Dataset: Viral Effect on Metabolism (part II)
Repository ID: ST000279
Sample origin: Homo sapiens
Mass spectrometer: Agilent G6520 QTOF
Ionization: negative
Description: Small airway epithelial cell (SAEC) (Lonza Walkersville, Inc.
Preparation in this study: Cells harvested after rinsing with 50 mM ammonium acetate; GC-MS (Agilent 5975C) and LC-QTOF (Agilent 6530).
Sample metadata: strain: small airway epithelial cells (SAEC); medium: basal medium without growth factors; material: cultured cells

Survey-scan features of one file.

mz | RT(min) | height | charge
438.965 | 15.15 | 2.1e3 | -
502.252 | 15.15 | 1.5e3 | -
564.345 | 15.15 | 1.4e3 | -
445.286 | 15.17 | 2.2e3 | -
563.353 | 15.17 | 1.5e3 | -
178.986 | 15.17 | 1.5e3 | -
650.420 | 15.17 | 1.5e3 | -
600.376 | 15.17 | 1.4e3 | -
537.331 | 15.17 | 1.3e3 | -
117.000 | 15.17 | 1.2e3 | -
605.998 | 15.17 | 1.2e3 | -
540.313 | 15.18 | 1.7e3 | -
186.975 | 15.18 | 1.6e3 | -
377.192 | 15.18 | 1.6e3 | -
415.277 | 15.18 | 1.6e3 | -
389.253 | 15.18 | 1.2e3 | -
145.035 | 15.18 | 1.1e3 | -
277.058 | 15.20 | 1.8e3 | -
375.182 | 15.20 | 1.7e3 | -
392.239 | 15.20 | 1.3e3 | -
444.245 | 15.20 | 1.3e3 | -
307.010 | 15.20 | 1.2e3 | -
259.226 | 15.20 | 1.1e3 | -
303.218 | 15.20 | 1.1e3 | -
488.284 | 15.22 | 2.3e3 | -
361.190 | 15.22 | 1.5e3 | -
359.202 | 15.22 | 1.5e3 | -
538.328 | 15.22 | 1.4e3 | -
327.015 | 15.22 | 1.3e3 | -
405.317 | 15.22 | 1.2e3 | -
156.948 | 15.23 | 2.1e3 | -
420.251 | 15.23 | 1.5e3 | -
491.283 | 15.23 | 1.4e3 | -
210.974 | 15.23 | 1.2e3 | -
330.991 | 15.27 | 2.4e3 | -
460.300 | 15.27 | 2.1e3 | -
419.260 | 15.27 | 2.0e3 | -
625.398 | 15.27 | 1.8e3 | -
610.353 | 15.27 | 1.3e3 | -
533.269 | 15.27 | 1.2e3 | -
280.984 | 15.28 | 2.1e3 | -
351.012 | 15.28 | 2.0e3 | -
286.049 | 15.28 | 2.0e3 | -
164.011 | 15.28 | 1.6e3 | -
292.892 | 15.28 | 1.4e3 | -
431.264 | 15.28 | 1.4e3 | -
235.109 | 15.28 | 1.2e3 | -
584.338 | 15.28 | 1.1e3 | -
471.270 | 15.30 | 1.6e3 | -
345.010 | 15.30 | 1.4e3 | -
486.258 | 15.30 | 1.2e3 | -
511.291 | 15.32 | 1.7e3 | -
501.276 | 15.32 | 1.3e3 | -
325.185 | 15.32 | 1.1e3 | -
516.292 | 15.33 | 1.4e3 | -
297.199 | 15.33 | 1.3e3 | -
221.031 | 15.33 | 1.3e3 | -
301.235 | 15.33 | 1.2e3 | -
404.232 | 15.35 | 1.9e3 | -
338.972 | 15.35 | 1.7e3 | -
241.217 | 15.35 | 1.7e3 | -
318.149 | 15.35 | 1.6e3 | -
255.024 | 15.35 | 1.5e3 | -
392.246 | 15.35 | 1.5e3 | -
366.985 | 15.35 | 1.3e3 | -
451.304 | 15.35 | 1.2e3 | -
491.292 | 15.35 | 1.1e3 | -
309.087 | 15.37 | 1.5e3 | -
178.984 | 15.37 | 1.5e3 | -
289.123 | 15.37 | 1.3e3 | -
530.298 | 15.37 | 1.1e3 | -
460.306 | 15.38 | 2.3e3 | -
261.128 | 15.38 | 2.1e3 | -
423.275 | 15.40 | 2.2e3 | -
277.057 | 15.40 | 1.6e3 | -
336.897 | 15.40 | 1.3e3 | -
225.070 | 15.40 | 1.1e3 | -
344.006 | 15.42 | 1.7e3 | -
263.038 | 15.42 | 1.6e3 | -
286.099 | 15.42 | 1.5e3 | -
194.983 | 15.42 | 1.3e3 | -
312.987 | 15.43 | 2.0e3 | -
474.279 | 15.43 | 1.9e3 | -
217.104 | 15.43 | 1.4e3 | -
537.337 | 15.43 | 1.3e3 | -
533.261 | 15.43 | 1.1e3 | -
221.029 | 15.43 | 1.1e3 | -
178.047 | 15.43 | 1.1e3 | -
217.100 | 15.45 | 1.8e3 | -
663.359 | 15.45 | 1.5e3 | -
210.918 | 15.45 | 1.4e3 | -
171.103 | 15.45 | 1.1e3 | -
161.045 | 15.47 | 1.8e3 | -
420.260 | 15.47 | 1.6e3 | -
566.314 | 15.47 | 1.3e3 | -
330.987 | 15.48 | 1.8e3 | -
230.988 | 15.48 | 1.7e3 | -
211.061 | 15.48 | 1.7e3 | -
235.181 | 15.48 | 1.7e3 | -
490.300 | 15.48 | 1.6e3 | -
